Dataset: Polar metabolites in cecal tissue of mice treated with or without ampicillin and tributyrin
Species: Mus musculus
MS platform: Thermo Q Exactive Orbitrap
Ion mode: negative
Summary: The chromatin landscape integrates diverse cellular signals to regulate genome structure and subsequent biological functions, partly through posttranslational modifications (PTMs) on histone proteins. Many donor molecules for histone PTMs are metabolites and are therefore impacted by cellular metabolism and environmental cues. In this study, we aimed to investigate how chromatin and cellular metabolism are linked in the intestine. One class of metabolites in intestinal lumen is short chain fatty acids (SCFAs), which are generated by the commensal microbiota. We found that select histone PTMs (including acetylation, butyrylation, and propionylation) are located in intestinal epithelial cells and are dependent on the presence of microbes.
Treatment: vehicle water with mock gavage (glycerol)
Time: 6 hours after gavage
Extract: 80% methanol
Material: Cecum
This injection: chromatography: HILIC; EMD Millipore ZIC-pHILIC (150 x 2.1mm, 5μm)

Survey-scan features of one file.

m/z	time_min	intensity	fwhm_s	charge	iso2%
187.098	12.77	1.1e6	17	1	-
163.061	12.90	9.4e5	15	1	-
105.019	12.93	1.0e6	19	1	-
559.204	13.00	8.0e5	15	1	5
302.101	13.02	1.3e7	17	1	2
242.080	13.02	4.4e6	17	1	1
387.165	13.12	1.1e6	15	1	-
88.040	13.18	4.4e7	17	1	-
130.062	13.18	1.6e7	17	1	1
89.044	13.18	1.4e6	17	1	-
179.056	13.21	1.2e6	28	1	-
106.041	13.24	8.0e5	8	-	-
87.045	13.34	6.3e5	25	-	-
118.051	13.43	1.0e7	15	1	1
138.020	13.43	9.2e5	25	1	-
163.025	13.46	4.2e6	15	1	1
103.004	13.46	2.3e6	15	1	1
80.917	13.56	2.2e6	17	-	-
272.944	13.56	7.0e5	17	1	-
270.946	13.56	6.2e5	19	-	-
78.919	13.59	2.0e6	17	-	-
154.062	13.59	1.3e6	27	1	-
106.041	13.59	7.6e5	8	-	-
245.043	13.66	1.7e6	15	1	2
279.053	13.66	1.0e6	12	1	-
135.030	13.69	2.0e7	19	1	1
167.021	13.82	2.7e7	11	1	1
96.970	13.82	8.7e6	23	-	-
226.996	13.82	7.7e6	19	-	-
98.967	13.82	3.2e6	23	1	-
191.020	13.82	2.8e6	59	1	-
228.993	13.82	2.7e6	19	1	-
147.030	13.82	1.7e6	21	1	-
335.049	13.82	1.6e6	11	1	-
179.056	13.82	1.0e6	13	1	-
106.041	13.82	8.8e5	15	-	-
128.010	13.82	7.1e5	19	-	-
111.009	13.82	6.4e5	13	-	-
101.025	13.82	6.1e5	98	-	-
129.019	13.85	2.6e6	82	1	1
99.009	13.85	1.1e6	19	-	-
117.019	13.85	7.2e5	23	1	-
71.014	13.85	6.9e5	19	1	-
59.014	13.85	6.4e5	19	-	-
173.009	13.88	3.0e6	19	1	-
292.036	13.91	1.4e6	10	1	5
208.986	13.91	1.1e6	23	-	-
145.014	13.94	4.3e6	17	1	-
165.019	13.94	1.3e6	30	1	-
308.099	13.94	7.5e5	13	1	-
242.034	14.04	6.6e5	17	-	-
124.007	14.10	2.1e8	19	1	4
249.022	14.10	9.9e6	15	1	10
79.957	14.10	2.9e6	19	-	-
125.007	14.10	1.7e6	17	-	-
127.051	14.10	7.1e5	19	-	-
499.052	14.11	2.3e6	13	1	17
624.066	14.11	7.8e5	15	1	22
749.081	14.11	6.2e5	27	1	29
145.062	14.13	1.6e7	17	1	1
125.004	14.13	8.5e5	17	-	-
167.997	14.13	7.9e5	17	-	-
73.022	14.13	5.7e5	15	-	-
195.051	14.23	5.4e6	17	1	-
165.040	14.39	1.0e6	15	1	-
173.009	14.42	9.6e5	19	1	-
226.996	14.42	7.4e5	15	1	32
112.052	14.42	7.0e5	106	-	-
106.041	14.42	6.5e5	15	-	-
131.046	14.45	1.7e6	14	1	1
61.988	14.45	8.7e5	112	-	-
74.025	14.45	6.5e5	19	1	-
128.010	14.45	6.4e5	31	-	-
664.118	14.65	2.3e6	13	1	6
662.102	14.68	4.8e6	15	1	-
540.054	14.68	4.7e6	15	1	4
214.049	14.70	6.7e6	15	1	1
561.112	14.71	1.7e6	15	1	4
538.083	14.71	6.0e5	15	1	-
346.056	14.73	1.1e7	17	-	-
104.035	14.73	1.9e6	20	-	-
693.119	14.74	5.2e6	15	1	6
174.088	14.79	1.4e6	17	1	-
347.060	14.79	1.1e6	17	1	-
174.017	14.79	1.0e6	22	-	-
131.083	14.79	7.3e5	17	1	-
522.088	14.80	3.6e6	13	1	4
106.041	14.86	7.3e5	9	-	-
175.025	14.92	3.5e7	17	1	1
359.043	14.92	2.2e6	15	1	3
115.004	14.92	1.2e6	17	1	-
358.046	14.92	6.6e5	13	-	-
653.140	14.92	2.4e6	13	1	7
613.161	14.99	5.9e5	13	1	9
306.076	15.01	1.8e7	17	1	4
228.064	15.14	2.9e6	17	1	-
168.043	15.14	2.0e6	19	1	-
78.959	15.21	1.0e6	17	-	-
110.985	15.24	1.1e6	17	-	-
147.030	15.27	2.2e6	15	-	-
146.046	15.30	1.0e8	17	1	1
128.035	15.30	9.0e6	19	1	1
102.056	15.30	3.5e6	17	1	-
161.045	15.30	5.7e5	15	-	-
112.052	15.33	6.2e5	90	-	-
188.056	15.36	6.2e6	15	1	1
101.024	15.46	7.2e5	57	-	-
367.105	15.46	6.7e5	11	1	-
129.019	15.49	2.5e6	52	-	-
87.009	15.49	1.8e6	54	-	-
225.061	15.52	4.7e6	19	1	-
179.056	15.52	1.1e6	19	-	-
132.030	15.59	3.1e7	15	1	1
88.040	15.59	1.9e6	17	1	-
137.041	15.59	7.2e5	15	-	-
115.004	15.59	6.6e5	15	1	-
240.051	15.62	1.2e6	13	1	-
174.041	15.65	1.1e7	13	1	1
147.030	15.65	4.0e6	38	1	1
533.106	15.66	8.9e5	15	1	4
191.020	15.68	2.8e6	59	1	-
209.030	15.68	6.8e5	42	-	-
273.038	15.68	6.7e5	13	1	-
251.023	15.78	1.1e6	21	1	5
455.085	15.79	1.0e6	25	-	-
171.006	15.84	1.7e7	15	1	-
343.020	15.84	3.5e6	13	1	3
78.959	15.84	1.4e6	15	-	-
363.033	15.84	1.1e6	17	1	-
381.044	15.88	5.8e5	17	1	-
298.024	15.91	6.6e5	17	1	5
558.064	15.91	6.2e6	17	1	4
495.042	15.95	2.4e6	13	1	4
323.028	15.97	1.2e6	15	1	2
426.022	16.04	6.7e5	17	1	-
133.014	16.16	4.0e6	17	1	1
606.075	16.17	1.5e7	15	1	5
117.019	16.23	4.3e7	15	1	1
73.029	16.23	3.7e6	15	1	-
99.009	16.23	1.1e6	15	1	-
613.140	16.23	4.0e6	15	1	6
347.040	16.26	9.0e5	17	1	3
103.004	16.29	1.0e6	17	1	-
140.012	16.32	4.9e6	21	1	1
147.030	16.35	6.4e6	15	1	1
193.035	16.45	6.7e5	16	1	-
229.012	16.58	9.2e5	18	1	2
145.014	16.61	1.1e6	17	1	-
254.982	16.65	1.4e6	25	-	-
96.970	16.71	5.5e7	21	1	1
194.946	16.71	1.6e7	19	-	-
78.959	16.71	1.1e7	21	-	-
176.936	16.71	1.1e7	19	1	1
512.823	16.72	9.0e5	21	1	4
292.923	16.74	1.7e6	19	-	-
445.053	16.75	9.6e5	15	1	3
133.014	17.00	1.0e8	17	1	1
71.014	17.00	1.4e6	21	1	30
275.022	17.00	9.5e5	14	1	-
115.004	17.03	8.0e6	19	1	1
565.048	17.26	9.4e6	14	1	5
362.051	17.38	1.4e6	17	1	3
135.030	17.42	8.1e6	27	1	1
207.015	17.42	2.1e6	21	1	2
314.019	17.45	2.3e6	21	1	4
152.986	17.51	6.4e5	18	1	7
195.992	17.58	2.9e6	19	1	5
124.007	17.58	1.4e6	19	1	4
152.002	17.61	9.9e5	19	-	-
209.030	17.90	6.4e5	25	1	-
535.085	17.94	1.1e6	16	2	-
230.997	17.97	8.7e5	19	-	-
259.013	18.07	9.2e5	14	1	4
191.020	18.07	7.9e5	39	1	-
611.145	18.26	2.3e7	15	1	10
88.988	18.29	1.1e6	17	1	1
649.101	18.29	2.1e6	17	1	18
687.057	18.29	7.2e5	17	1	24
305.069	18.32	1.6e6	17	2	-
128.010	18.32	7.2e5	11	-	-
128.010	18.48	9.3e5	10	1	-
96.960	18.51	3.9e6	16	-	-
100.965	18.64	1.4e6	27	-	-
266.872	18.64	1.1e6	23	-	-
128.960	18.67	2.6e7	29	1	1
95.986	18.67	7.0e5	31	1	8
123.981	18.67	6.7e5	29	1	7
130.958	18.73	2.0e6	29	-	-
191.020	18.77	1.2e6	23	1	-
250.898	18.83	8.3e5	14	1	16
234.924	18.93	1.1e6	17	1	9
108.007	19.06	5.9e5	27	-	-
112.986	19.09	8.2e7	29	1	1
84.991	19.09	1.0e7	33	1	-
218.950	19.09	4.3e6	21	1	2
152.978	19.09	4.0e6	25	-	-
190.955	19.09	1.8e6	21	-	-
56.996	19.09	1.4e6	33	-	-
220.965	19.09	1.4e6	23	1	-
100.986	19.09	9.0e5	33	-	-
180.973	19.12	2.4e6	25	1	-
286.937	19.12	1.4e6	19	1	-
316.948	19.12	1.2e6	19	1	3
258.942	19.12	1.1e6	19	-	-
288.953	19.12	1.0e6	19	1	-
490.900	19.13	6.4e5	17	1	-
248.960	19.15	2.9e6	23	-	-
145.098	19.18	1.2e6	23	1	-
173.104	19.60	1.3e6	23	1	-
128.010	19.70	1.4e6	460	-	-
124.007	20.23	9.2e5	8	-	-
116.929	20.66	1.8e6	139	-	-
194.906	20.66	6.1e5	105	-	-
112.937	21.72	1.2e6	20	-	-
61.988	24.14	8.7e5	518	-	-
158.978	24.70	6.0e5	422	1	15
